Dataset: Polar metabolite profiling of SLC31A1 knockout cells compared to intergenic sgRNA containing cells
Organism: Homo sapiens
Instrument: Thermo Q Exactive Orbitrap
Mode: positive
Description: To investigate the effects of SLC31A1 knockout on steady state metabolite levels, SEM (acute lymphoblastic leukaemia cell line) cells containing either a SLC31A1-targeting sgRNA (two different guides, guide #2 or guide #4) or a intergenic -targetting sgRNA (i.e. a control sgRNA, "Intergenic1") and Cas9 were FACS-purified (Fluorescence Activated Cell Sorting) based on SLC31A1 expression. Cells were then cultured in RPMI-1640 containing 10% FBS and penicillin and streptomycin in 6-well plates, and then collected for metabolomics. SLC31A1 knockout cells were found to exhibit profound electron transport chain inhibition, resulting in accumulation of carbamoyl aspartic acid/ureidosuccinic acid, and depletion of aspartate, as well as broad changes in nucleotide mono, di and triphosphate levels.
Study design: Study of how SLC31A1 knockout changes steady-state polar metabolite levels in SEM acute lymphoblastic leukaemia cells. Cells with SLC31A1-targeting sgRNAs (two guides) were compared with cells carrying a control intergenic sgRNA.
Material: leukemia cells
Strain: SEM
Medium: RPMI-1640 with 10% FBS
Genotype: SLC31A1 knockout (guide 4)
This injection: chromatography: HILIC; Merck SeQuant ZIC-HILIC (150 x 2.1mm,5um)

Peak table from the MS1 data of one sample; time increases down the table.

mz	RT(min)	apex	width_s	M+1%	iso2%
116.016	2.63	2.8e5	13	-	-
185.044	2.63	2.6e5	16	-	-
251.102	2.65	2.0e6	17	13	-
182.045	2.65	1.5e6	17	-	-
207.076	2.65	1.0e6	20	-	-
168.123	2.65	1.0e6	10	-	-
183.113	2.65	5.4e5	17	-	-
233.092	2.65	3.6e5	45	-	-
245.138	2.65	2.4e5	24	-	-
304.299	2.65	2.3e5	33	-	-
214.071	2.67	2.0e6	18	-	-
170.045	2.67	9.0e5	14	-	-
89.060	2.67	6.0e5	10	-	-
245.065	2.67	4.0e5	18	-	-
142.086	2.67	3.3e5	84	-	-
188.055	2.67	2.9e5	20	-	-
155.118	2.67	2.3e5	54	-	-
85.076	2.69	6.8e5	7	-	-
130.086	2.69	5.9e5	16	-	-
437.046	2.69	5.2e5	23	27	-
222.076	2.69	3.7e5	42	-	-
126.091	2.69	2.8e5	73	-	-
206.139	2.71	5.8e5	13	-	-
279.097	2.71	4.3e5	29	-	-
187.053	2.71	3.9e5	13	-	-
397.155	2.71	2.7e5	23	-	-
187.069	2.71	2.3e5	6	-	-
153.066	2.73	2.0e6	24	8	-
294.054	2.73	1.2e6	17	-	-
568.991	2.73	3.5e5	23	-	-
271.081	2.73	2.9e5	55	-	-
304.102	2.73	2.8e5	22	-	-
229.154	2.73	2.6e5	41	-	-
205.097	2.73	2.5e5	16	-	-
122.024	2.73	2.3e5	12	-	-
167.118	2.73	2.2e5	16	-	-
169.050	2.75	1.0e6	18	-	-
242.066	2.75	8.9e5	30	-	-
185.128	2.75	5.0e5	15	-	-
131.081	2.75	4.7e5	12	-	-
163.050	2.75	2.2e5	15	-	-
211.108	2.77	5.4e5	36	-	-
298.097	2.79	7.6e5	13	-	-
240.047	2.79	5.0e5	9	-	-
249.087	2.79	4.0e5	22	-	-
223.108	2.79	3.7e5	40	-	-
342.021	2.79	2.3e5	22	-	-
234.077	2.81	1.6e6	62	-	-
218.066	2.81	6.4e5	10	-	-
193.061	2.81	4.7e5	14	-	-
217.107	2.81	2.3e5	22	-	-
211.144	2.81	2.3e5	22	-	-
96.044	2.83	2.0e6	8	-	-
218.048	2.83	5.8e5	12	-	-
181.078	2.83	2.8e5	13	-	-
235.107	2.83	2.8e5	32	-	-
317.141	2.83	2.5e5	10	-	-
133.076	2.85	1.1e6	13	-	-
154.097	2.85	9.2e5	15	-	-
161.071	2.85	2.7e5	25	-	-
388.056	2.85	2.5e5	20	-	-
191.093	2.85	2.3e5	33	-	-
431.036	2.86	1.9e6	24	25	-
157.049	2.86	1.8e6	10	9	-
244.081	2.86	9.7e5	35	-	-
139.039	2.86	9.5e5	12	-	-
268.960	2.86	6.0e5	62	-	-
259.055	2.86	4.0e5	14	-	-
250.051	2.86	3.8e5	56	-	-
303.133	2.86	3.0e5	14	-	-
395.139	2.86	2.7e5	10	-	-
345.162	2.86	2.6e5	40	-	-
265.081	2.86	2.5e5	59	-	-
147.055	2.86	2.3e5	23	-	-
124.063	2.88	1.2e6	15	-	-
232.081	2.88	1.0e6	11	-	-
229.082	2.88	7.6e5	22	-	-
211.071	2.88	6.2e5	24	-	-
313.175	2.88	4.7e5	97	-	-
143.045	2.88	4.6e5	11	-	-
235.071	2.88	4.1e5	22	-	-
282.097	2.88	3.7e5	52	-	-
125.034	2.90	6.0e5	11	-	-
135.055	2.90	5.6e5	39	-	-
158.117	2.90	3.9e5	16	-	-
254.102	2.90	3.2e5	75	-	-
243.037	2.90	3.0e5	13	-	-
120.044	2.90	3.0e5	18	-	-
399.170	2.90	3.0e5	40	-	-
309.108	2.90	2.9e5	46	-	-
295.092	2.90	2.6e5	40	-	-
272.112	2.90	2.3e5	62	-	-
177.066	2.92	1.6e6	17	-	-
210.076	2.92	1.3e6	20	-	-
240.086	2.92	1.0e6	43	-	-
112.087	2.92	7.7e5	7	-	-
166.097	2.92	7.5e5	53	-	-
208.154	2.92	6.5e5	15	-	-
172.071	2.92	5.0e5	8	-	-
122.071	2.92	4.7e5	6	-	-
160.096	2.92	4.7e5	16	-	-
175.050	2.92	4.1e5	13	-	-
161.044	2.92	4.0e5	13	-	-
243.050	2.92	3.9e5	14	-	-
179.101	2.92	3.8e5	15	-	-
257.149	2.92	2.5e5	85	-	-
110.079	2.92	2.3e5	17	-	-
108.068	2.94	1.6e6	13	11	-
163.067	2.94	9.0e5	9	-	-
155.071	2.94	6.8e5	14	-	-
184.097	2.94	6.6e5	17	-	-
155.062	2.94	6.1e5	8	-	-
234.037	2.94	5.2e5	11	-	-
268.081	2.94	4.0e5	53	-	-
137.065	2.94	4.0e5	13	-	-
235.119	2.94	3.9e5	17	-	-
338.079	2.94	3.7e5	14	-	-
183.096	2.94	3.2e5	16	-	-
236.055	2.94	2.9e5	32	-	-
211.060	2.94	2.4e5	21	-	-
127.032	2.94	2.4e5	5	-	-
233.059	2.96	2.1e6	13	-	-
227.066	2.96	1.2e6	15	-	-
84.044	2.96	7.3e5	14	-	-
204.050	2.96	5.9e5	13	-	-
100.076	2.96	5.6e5	21	-	-
224.092	2.96	5.1e5	17	-	-
172.060	2.96	4.8e5	26	-	-
178.071	2.96	4.8e5	10	-	-
138.068	2.96	4.7e5	10	-	-
313.136	2.96	4.4e5	17	-	-
276.107	2.96	3.5e5	33	-	-
400.243	2.96	3.2e5	116	-	-
222.087	2.96	3.0e5	31	-	-
192.065	2.96	2.9e5	51	-	-
85.076	2.98	1.5e6	9	-	-
237.087	2.98	1.1e6	30	-	-
110.060	2.98	1.0e6	11	-	-
124.039	2.98	8.8e5	18	-	-
134.081	2.98	8.3e5	15	-	-
103.086	2.98	7.5e5	7	-	-
98.071	2.98	7.5e5	10	-	-
168.077	2.98	6.1e5	10	-	-
139.050	2.98	6.1e5	25	-	-
297.161	2.98	3.6e5	7	-	-
261.121	2.98	2.3e5	76	-	-
349.110	3.00	1.7e6	17	12	-
230.102	3.00	1.1e6	30	-	-
119.060	3.00	1.0e6	15	-	-
197.044	3.00	6.8e5	15	-	-
194.045	3.00	6.1e5	30	-	-
194.085	3.00	5.8e5	83	-	-
192.069	3.00	4.1e5	13	-	-
160.087	3.00	2.4e5	15	-	-
229.034	3.00	2.4e5	7	-	-
299.123	3.02	1.3e6	16	-	-
267.097	3.02	1.2e6	40	-	-
165.066	3.02	1.0e6	30	-	-
152.047	3.02	9.3e5	148	-	-
166.050	3.02	8.5e5	33	-	-
272.076	3.02	8.4e5	17	-	-
196.108	3.02	7.7e5	37	-	-
254.065	3.02	7.1e5	24	-	-
107.060	3.02	6.2e5	14	-	-
163.086	3.02	4.6e5	23	-	-
761.990	3.02	3.9e5	11	-	-
321.106	3.02	3.6e5	13	-	-
235.081	3.02	3.5e5	16	-	-
223.071	3.02	3.3e5	34	-	-
259.081	3.02	3.3e5	26	-	-
213.123	3.02	2.9e5	40	-	-
371.092	3.02	2.7e5	10	-	-
250.071	3.02	2.7e5	39	-	-
210.087	3.02	2.3e5	11	-	-
284.112	3.02	2.2e5	28	-	-
255.097	3.04	2.0e6	18	-	-
155.131	3.04	1.2e6	13	-	-
129.075	3.04	1.2e6	9	-	-
172.116	3.04	7.8e5	68	-	-
141.102	3.04	6.3e5	13	-	-
190.050	3.04	3.0e5	39	-	-
250.118	3.04	2.2e5	61	-	-
269.077	3.04	2.2e5	20	-	-
219.076	3.04	2.2e5	66	-	-
281.113	3.06	2.0e6	14	16	-
343.005	3.06	1.0e6	16	-	-
208.060	3.06	7.4e5	20	-	-
227.055	3.06	6.1e5	13	-	-
361.015	3.06	3.7e5	16	-	-
90.055	3.08	2.1e6	13	-	-
187.108	3.08	2.0e6	13	10	-
112.039	3.08	1.7e6	9	-	-
181.097	3.08	9.8e5	23	-	-
382.997	3.08	5.6e5	15	-	-
358.113	3.08	4.9e5	15	-	-
194.117	3.08	4.8e5	78	-	-
167.093	3.08	3.8e5	13	-	-
378.042	3.08	2.9e5	12	-	-
138.102	3.08	2.6e5	22	-	-
246.170	3.09	1.6e6	16	-	-
157.170	3.09	6.8e5	40	-	-
259.045	3.09	6.2e5	12	-	-
220.081	3.09	4.9e5	14	-	-
97.040	3.09	4.7e5	9	-	-
298.091	3.09	3.0e5	30	-	-
311.123	3.09	2.5e5	30	-	-
97.076	3.11	1.5e6	13	-	-
140.082	3.11	1.2e6	15	-	-
102.055	3.11	1.2e6	31	-	-
164.082	3.11	1.2e6	13	-	-
144.982	3.11	9.2e5	21	-	-
270.097	3.11	6.8e5	26	-	-
169.069	3.11	6.5e5	14	-	-
252.086	3.11	5.8e5	22	-	-
396.085	3.11	4.9e5	20	-	-
181.049	3.11	4.6e5	15	-	-
217.064	3.11	4.5e5	22	-	-
146.980	3.11	4.2e5	21	-	-
145.043	3.11	3.2e5	22	-	-
274.092	3.11	3.1e5	47	-	-
240.106	3.11	2.8e5	16	-	-
256.101	3.11	2.4e5	20	-	-
188.092	3.13	9.3e5	24	-	-
164.070	3.13	3.8e5	22	-	-
214.107	3.13	2.7e5	30	-	-
330.118	3.13	2.3e5	21	-	-
138.079	3.15	8.4e5	14	-	-
355.063	3.15	5.9e5	14	24	-
314.086	3.15	5.8e5	16	-	-
162.055	3.15	2.8e5	21	-	-
259.092	3.15	2.8e5	31	-	-
162.102	3.15	2.8e5	10	-	-
179.104	3.15	2.8e5	12	-	-
306.118	3.15	2.6e5	23	-	-
248.134	3.15	2.4e5	17	-	-
260.076	3.15	2.4e5	31	-	-
344.097	3.17	9.2e5	16	-	-
270.315	3.17	6.0e5	40	-	-
132.066	3.17	4.5e5	25	-	-
136.076	3.17	3.2e5	16	-	-
236.103	3.17	2.8e5	34	-	-
327.118	3.17	2.5e5	51	-	-
354.074	3.17	2.2e5	9	-	-
180.065	3.19	2.0e6	37	11	-
297.107	3.19	5.3e5	22	-	-
148.097	3.19	3.9e5	13	-	-
240.097	3.19	3.2e5	18	-	-
179.093	3.19	2.8e5	12	-	-
250.093	3.19	2.4e5	15	-	-
417.194	3.19	2.4e5	21	-	-
284.124	3.19	2.2e5	34	-	-
176.092	3.21	1.9e6	13	11	-
200.055	3.21	1.9e6	14	10	-
216.086	3.21	7.0e5	25	-	-
248.113	3.21	6.9e5	20	-	-
136.087	3.21	6.9e5	21	-	-
202.107	3.21	6.5e5	24	-	-
246.097	3.21	6.5e5	29	-	-
352.059	3.21	6.5e5	58	-	-
189.033	3.21	4.7e5	12	-	-
271.092	3.21	4.3e5	23	-	-
224.103	3.21	4.2e5	75	-	-
189.076	3.21	3.5e5	14	-	-
283.092	3.21	3.2e5	39	-	-
313.102	3.21	2.9e5	24	-	-
280.081	3.21	2.7e5	46	-	-
184.108	3.23	1.4e6	14	-	-
212.102	3.23	1.1e6	30	-	-
224.055	3.23	7.3e5	15	-	-
172.054	3.23	6.6e5	12	-	-
170.117	3.23	5.6e5	20	-	-
177.077	3.23	3.8e5	14	-	-
254.113	3.23	3.2e5	48	-	-
173.044	3.23	3.0e5	14	-	-
210.040	3.23	3.0e5	12	-	-
529.233	3.23	2.7e5	18	-	-
255.170	3.23	2.4e5	20	-	-
261.060	3.23	2.3e5	23	-	-
269.113	3.25	1.3e6	33	13	-
128.070	3.25	8.6e5	22	-	-
194.092	3.25	4.8e5	29	-	-
114.068	3.25	3.5e5	9	-	-
116.071	3.25	2.8e5	54	-	-
239.175	3.25	2.5e5	24	-	-
242.066	3.27	8.7e5	20	-	-
271.128	3.27	3.2e5	31	-	-
158.081	3.29	1.5e6	26	-	-
152.071	3.29	1.1e6	32	12	-
498.879	3.29	8.0e5	23	-	-
108.044	3.29	7.7e5	13	-	-
286.092	3.29	4.9e5	24	-	-
154.044	3.29	3.7e5	89	-	-
80.049	3.29	3.4e5	34	-	-
161.071	3.29	2.5e5	11	-	-
693.991	3.29	2.5e5	15	-	-
206.092	3.29	2.5e5	55	-	-
198.087	3.31	4.9e5	26	-	-
238.118	3.31	4.9e5	37	-	-
184.084	3.31	4.8e5	11	-	-
113.074	3.31	4.7e5	9	-	-
155.045	3.31	4.1e5	16	-	-
152.034	3.31	2.7e5	54	-	-
142.620	3.32	3.7e5	23	-	-
253.118	3.32	3.6e5	48	-	-
137.034	3.32	3.4e5	11	-	-
262.092	3.32	2.9e5	22	-	-
355.144	3.32	2.8e5	18	-	-
127.032	3.32	2.4e5	9	-	-
142.050	3.34	1.0e6	14	-	-
144.065	3.34	8.8e5	40	-	-
120.067	3.34	4.9e5	8	-	-
215.055	3.34	4.2e5	20	-	-
167.034	3.34	3.4e5	33	-	-
500.875	3.34	2.4e5	25	-	-
154.097	3.36	8.3e5	16	-	-
206.102	3.36	3.2e5	15	-	-
301.136	3.36	2.5e5	30	-	-
211.140	3.36	2.3e5	11	-	-
208.108	3.38	2.3e6	13	-	-
383.217	3.38	4.0e5	108	-	-
180.077	3.38	3.8e5	29	-	-
204.123	3.38	3.0e5	21	-	-
244.092	3.38	2.5e5	8	-	-
170.045	3.40	1.6e6	17	-	-
150.074	3.40	1.4e6	14	-	-
238.071	3.40	6.7e5	21	-	-
185.065	3.40	5.9e5	7	-	-
223.119	3.40	2.8e5	14	-	-
187.092	3.40	2.6e5	29	-	-
266.113	3.40	2.6e5	47	-	-
151.039	3.40	2.3e5	29	-	-
326.124	3.40	2.3e5	9	-	-
311.073	3.42	2.3e6	14	12	-
272.060	3.42	5.2e5	11	-	-
126.066	3.42	3.7e5	14	-	-
74.096	3.42	2.7e5	87	-	-
221.103	3.42	2.7e5	15	-	-
138.068	3.42	2.5e5	8	-	-
230.065	3.44	6.8e5	14	-	-
185.057	3.44	5.0e5	13	-	-
193.061	3.44	4.8e5	24	-	-
188.099	3.44	3.9e5	25	-	-
278.145	3.44	3.7e5	25	-	-
187.126	3.44	3.4e5	69	-	-
119.090	3.44	2.5e5	88	-	-
209.111	3.44	2.5e5	16	-	-
185.060	3.44	2.4e5	8	-	-
381.020	3.44	2.3e5	18	-	-
442.912	3.44	2.2e5	10	-	-
342.134	3.46	1.5e6	14	-	-
263.069	3.46	1.1e6	21	-	-
128.042	3.46	5.6e5	14	-	-
185.116	3.46	5.6e5	9	-	-
219.097	3.46	5.0e5	18	-	-
185.126	3.46	2.9e5	6	-	-
119.060	3.48	1.6e6	18	-	-
192.081	3.48	1.5e6	13	-	-
194.081	3.48	8.1e5	13	-	-
190.071	3.48	6.5e5	10	-	-
288.069	3.48	4.8e5	25	-	-
157.043	3.48	4.5e5	14	-	-
241.118	3.48	3.9e5	95	-	-
148.060	3.50	4.5e5	11	-	-
199.060	3.50	4.2e5	18	-	-
175.067	3.50	2.9e5	10	-	-
377.162	3.52	2.1e6	21	26	-
169.061	3.52	7.8e5	26	-	-
101.071	3.52	6.2e5	33	-	-
268.118	3.52	2.8e5	17	-	-
477.931	3.52	2.2e5	13	-	-
185.081	3.55	2.2e6	23	-	-
482.905	3.55	1.5e6	44	-	-
154.074	3.55	1.0e6	16	-	-
132.065	3.55	7.6e5	11	-	-
376.166	3.55	6.2e5	19	-	-
185.110	3.55	6.2e5	21	-	-
217.118	3.55	5.9e5	13	-	-
167.089	3.55	5.6e5	16	-	-
367.042	3.55	4.6e5	22	-	-
82.052	3.55	3.3e5	15	-	-
289.103	3.55	2.7e5	11	-	-
385.147	3.55	2.6e5	14	-	-
167.138	3.55	2.5e5	24	-	-
167.023	3.55	2.3e5	22	-	-
289.065	3.57	1.6e6	24	14	-
211.088	3.57	1.5e6	23	-	-
185.105	3.57	1.5e6	18	-	-
109.076	3.57	1.3e6	18	-	-
113.065	3.57	9.0e5	11	-	-
113.078	3.57	6.2e5	10	-	-
168.078	3.57	6.2e5	22	-	-
202.180	3.57	5.0e5	148	-	-
662.020	3.57	4.0e5	24	-	-
167.140	3.57	2.4e5	15	-	-
127.050	3.59	1.7e6	23	-	-
175.054	3.59	9.5e5	15	-	-
910.847	3.59	7.3e5	28	-	-
271.109	3.59	4.6e5	6	-	-
203.081	3.59	4.6e5	18	-	-
134.060	3.59	3.0e5	14	-	-
